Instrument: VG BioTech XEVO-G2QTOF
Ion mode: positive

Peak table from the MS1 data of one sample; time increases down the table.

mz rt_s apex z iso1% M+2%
96.960 793 3.5e2 - - -
276.898 793 1.3e2 - - -
149.929 794 1.2e2 - - -
241.883 794 2.6e2 - - -
186.978 794 2.5e2 - - -
202.954 796 2.5e2 - - -
142.961 797 3.9e2 - - -
172.953 798 1.2e2 - - -
186.984 798 3.9e2 - - -
202.950 798 3.7e2 - - -
303.886 798 2.0e2 - - -
276.896 798 1.8e2 - - -
227.984 798 1.2e2 - - -
140.992 799 1.8e2 - - -
287.890 799 1.4e2 - - -
275.884 799 1.4e2 - - -
112.953 799 1.3e2 - - -
129.951 799 1.2e2 - - -
178.991 800 2.7e2 - - -
180.990 801 2.2e2 - - -
114.972 801 1.4e2 - - -
263.860 801 1.3e2 - - -
96.960 802 3.2e2 - - -
241.886 802 2.5e2 - - -
128.971 802 1.8e2 - - -
139.986 802 1.1e2 - - -
97.968 802 3.5e2 - - -
199.985 802 2.3e2 - - -
193.927 802 1.7e2 - - -
186.978 803 2.7e2 - - -
241.880 803 2.7e2 - - -
89.937 803 1.4e2 - - -
117.938 805 1.7e2 - - -
184.960 805 1.5e2 - - -
182.963 805 3.7e2 - - -
117.934 805 2.4e2 - - -
149.930 805 1.9e2 - - -
112.955 805 1.5e2 - - -
258.885 806 3.1e2 - - -
98.511 806 1.6e2 - - -
140.996 806 1.6e2 - - -
145.929 806 2.9e2 - - -
154.998 806 1.4e2 - - -
107.948 806 1.2e2 - - -
160.970 806 1.1e2 - - -
303.889 807 1.7e2 - - -
145.954 807 3.0e2 - - -
236.939 807 1.2e2 - - -
171.995 808 3.6e2 - - -
258.893 808 2.1e2 - - -
187.966 808 1.2e2 - - -
241.885 809 2.5e2 - - -
186.984 809 1.9e2 - - -
142.991 809 1.5e2 - - -
172.979 809 1.4e2 - - -
130.010 809 2.3e2 - - -
275.887 810 2.1e2 - - -
110.017 810 1.8e2 - - -
126.958 810 1.2e2 - - -
186.978 811 1.9e2 - - -
184.963 811 1.2e2 - - -
208.946 811 1.3e2 - - -
202.949 813 1.5e2 - - -
199.988 814 1.8e2 - - -
154.985 815 2.6e2 - - -
187.959 815 2.5e2 - - -
183.963 815 1.4e2 - - -
147.931 815 1.3e2 - - -
149.930 816 1.4e2 - - -
153.959 816 1.2e2 - - -
107.950 816 2.9e2 - - -
140.991 816 1.8e2 - - -
189.960 816 1.2e2 - - -
156.965 817 2.8e2 - - -
111.019 817 1.3e2 - - -
145.955 818 2.4e2 - - -
275.884 818 1.7e2 - - -
131.969 818 1.4e2 - - -
161.966 818 1.8e2 - - -
100.934 819 1.4e2 - - -
183.986 819 1.4e2 - - -
163.942 819 3.6e2 - - -
171.995 821 2.3e2 - - -
169.975 822 1.5e2 - - -
117.931 822 1.1e2 - - -
142.956 822 2.6e2 - - -
241.881 823 2.9e2 - - -
154.967 823 2.0e2 - - -
149.932 823 1.2e2 - - -
180.988 823 1.2e2 - - -
161.940 823 1.2e2 - - -
114.969 823 1.1e2 - - -
182.959 823 2.6e2 - - -
258.883 823 2.2e2 - - -
242.882 823 1.4e2 - - -
100.931 823 1.3e2 - - -
276.889 823 1.2e2 - - -
263.867 823 1.2e2 - - -
136.953 824 3.9e2 - - -
202.949 824 1.7e2 - - -
